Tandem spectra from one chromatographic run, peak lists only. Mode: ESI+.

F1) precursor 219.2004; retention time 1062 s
67.054|31
77.037|11
79.054|95
81.070|49
91.053|14
93.070|100
95.085|43
107.086|56
121.102|68
135.117|42

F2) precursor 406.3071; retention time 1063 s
81.069|14
121.101|37
123.117|19
135.117|39
137.132|17
219.211|78
220.215|14
237.221|100
238.224|16
311.257|30

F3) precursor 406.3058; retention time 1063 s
81.070|14
95.086|14
121.101|31
123.118|15
135.117|30
219.211|87
237.221|100
238.224|17
255.228|14
311.257|28

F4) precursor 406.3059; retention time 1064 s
81.069|16
121.101|35
123.117|15
135.117|34
137.133|18
149.133|18
219.211|85
237.220|100
238.225|22
311.256|27

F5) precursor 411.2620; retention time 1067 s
159.106|12
351.253|100
351.405|12
352.253|11

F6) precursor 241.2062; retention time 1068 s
67.054|38
69.069|100
79.053|36
81.069|43
83.084|92
93.069|37
95.084|32
97.102|50
109.100|31
121.100|30

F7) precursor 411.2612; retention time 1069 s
143.133|13
351.246|100
352.253|35

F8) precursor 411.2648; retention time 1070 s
351.255|100
352.254|62

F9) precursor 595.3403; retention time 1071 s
127.038|16
137.060|100
145.052|14
219.211|36
237.220|97
238.225|18
255.233|34
363.257|12
381.263|32
399.273|25

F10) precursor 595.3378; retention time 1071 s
97.028|13
127.040|23
137.059|100
145.048|13
219.213|37
237.221|89
238.226|13
255.231|33
381.262|37
399.271|21

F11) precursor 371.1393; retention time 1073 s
67.054|27
69.069|50
81.069|57
83.085|53
95.085|38
97.100|47
121.101|63
129.054|100
219.209|34
311.258|45

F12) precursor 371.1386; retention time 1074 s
81.069|34
83.085|53
95.086|30
97.101|35
121.101|44
129.053|100
135.118|40
219.211|28
241.087|27
311.255|53

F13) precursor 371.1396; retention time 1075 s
69.070|32
81.072|29
83.085|58
95.085|38
97.103|36
107.084|25
121.103|38
129.054|100
135.117|44
311.253|44

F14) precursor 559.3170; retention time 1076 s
133.098|11
137.059|100
147.115|12
261.220|14
303.229|14
369.241|14
370.255|9
387.246|15
405.266|23
423.263|10

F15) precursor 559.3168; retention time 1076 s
95.086|7
137.060|100
138.058|7
259.206|11
261.219|36
369.239|11
387.252|19
388.254|8
405.264|19
406.268|11

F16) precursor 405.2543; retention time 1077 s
109.101|14
121.101|41
135.116|43
137.132|17
149.133|17
219.211|100
220.218|13
237.220|100
238.224|15
311.258|34

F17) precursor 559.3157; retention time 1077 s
109.098|8
135.120|8
137.059|100
138.061|15
261.220|11
303.231|8
369.241|17
387.250|13
405.264|20
423.267|8

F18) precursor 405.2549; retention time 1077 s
81.069|29
109.101|20
121.101|47
123.119|20
135.117|49
219.212|100
220.212|18
237.219|96
311.259|30
329.274|20

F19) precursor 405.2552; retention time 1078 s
81.071|16
95.085|18
109.102|17
121.100|40
123.117|19
135.119|32
137.132|20
219.210|83
237.221|100
311.257|30

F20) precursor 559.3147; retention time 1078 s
111.042|7
121.096|8
135.118|6
137.060|100
138.063|9
161.128|8
261.226|11
387.248|13
405.261|18
423.284|8

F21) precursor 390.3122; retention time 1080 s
81.070|50
95.084|31
109.100|25
121.101|79
135.117|32
137.134|26
149.134|24
219.209|100
237.221|88
311.259|39

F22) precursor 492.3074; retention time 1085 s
83.083|10
87.003|7
135.121|9
161.044|76
219.211|8
237.221|14
311.262|42
312.252|12
397.261|100
398.262|38

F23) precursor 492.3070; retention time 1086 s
87.007|9
105.020|6
135.115|7
161.045|91
162.045|11
237.222|13
311.265|24
312.261|10
397.258|100
398.260|24

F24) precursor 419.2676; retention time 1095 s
105.036|83
106.036|22
121.099|9
135.114|11
179.071|100
205.192|11
233.235|9
297.241|14
325.266|10
401.312|12

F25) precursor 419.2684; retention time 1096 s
97.068|10
97.101|8
105.033|100
123.045|9
135.117|12
179.071|97
180.079|8
205.194|11
297.241|20
401.274|8

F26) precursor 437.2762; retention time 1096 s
97.063|10
105.033|74
106.036|8
121.100|10
179.071|100
180.074|10
205.199|24
297.243|23
401.272|24
402.264|12

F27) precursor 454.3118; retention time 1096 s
105.034|34
179.070|100
180.072|6
197.076|8
205.197|5
297.245|13
401.267|41
402.269|10
402.336|9
403.276|6

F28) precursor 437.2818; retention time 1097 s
105.034|53
106.034|6
121.134|7
179.070|100
180.073|7
223.207|8
297.248|18
298.246|8
401.271|28
402.270|13

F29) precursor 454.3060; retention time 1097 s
105.034|28
106.037|5
135.115|6
179.071|100
205.191|6
223.204|9
297.239|22
298.241|9
401.275|48
402.267|12

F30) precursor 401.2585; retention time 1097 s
67.058|7
69.069|8
81.068|9
93.067|7
105.034|100
121.102|17
280.262|60
298.275|11
340.284|7
401.263|8

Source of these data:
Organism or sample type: Glycocystis beckeri
Acquired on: micrOTOF-Q II
Setting: southwestern temperate
Material: leaf extract
Phylogenetic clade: ag
Data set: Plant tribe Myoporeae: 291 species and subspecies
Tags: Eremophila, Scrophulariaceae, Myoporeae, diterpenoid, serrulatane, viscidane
